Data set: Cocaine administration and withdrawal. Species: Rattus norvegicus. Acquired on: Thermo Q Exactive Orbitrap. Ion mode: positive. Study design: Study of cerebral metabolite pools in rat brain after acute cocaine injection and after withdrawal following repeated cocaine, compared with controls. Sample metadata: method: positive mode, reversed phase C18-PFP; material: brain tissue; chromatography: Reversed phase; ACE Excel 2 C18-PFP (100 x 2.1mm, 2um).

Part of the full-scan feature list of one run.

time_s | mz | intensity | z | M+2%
294 | 408.1 | 5.0e4 | - | -
294 | 382.8 | 3.7e4 | - | -
294 | 433.2 | 2.8e4 | - | -
295 | 265.0 | 6.0e4 | - | -
295 | 270.1 | 5.7e4 | - | -
295 | 982.0 | 2.8e4 | - | -
295 | 835.6 | 3.3e4 | - | -
295 | 834.3 | 2.7e4 | - | -
296 | 823.6 | 4.2e4 | - | -
296 | 880.7 | 6.7e4 | - | -
297 | 505.5 | 6.0e4 | 1 | 26
297 | 205.0 | 3.8e4 | - | -
297 | 926.4 | 3.5e4 | - | -
297 | 500.3 | 3.1e4 | 1 | -
297 | 470.3 | 3.1e4 | 1 | -
297 | 179.2 | 8.3e4 | - | -
297 | 195.3 | 5.6e4 | - | -
298 | 467.3 | 7.4e4 | - | -
298 | 451.1 | 5.2e4 | 1 | 18
298 | 917.4 | 3.9e4 | - | -
298 | 473.4 | 9.4e4 | 1 | -
299 | 498.1 | 4.7e4 | - | -
299 | 250.1 | 3.8e4 | - | -
300 | 304.0 | 3.1e4 | - | -
300 | 326.4 | 5.6e4 | - | -
300 | 232.1 | 4.9e4 | - | -
300 | 264.0 | 4.6e4 | - | -
300 | 384.1 | 3.5e4 | - | -
300 | 170.2 | 3.1e4 | - | -
301 | 215.1 | 4.0e4 | - | -
301 | 269.2 | 3.4e4 | - | -
301 | 300.1 | 7.4e4 | - | -
301 | 86.6 | 5.4e4 | - | -
301 | 258.0 | 3.4e4 | - | -
301 | 195.0 | 8.3e4 | - | -
301 | 299.2 | 4.7e4 | - | -
301 | 484.1 | 3.6e4 | - | -
301 | 337.2 | 3.0e4 | - | -
302 | 248.1 | 3.1e4 | - | -
302 | 234.0 | 8.0e4 | - | -
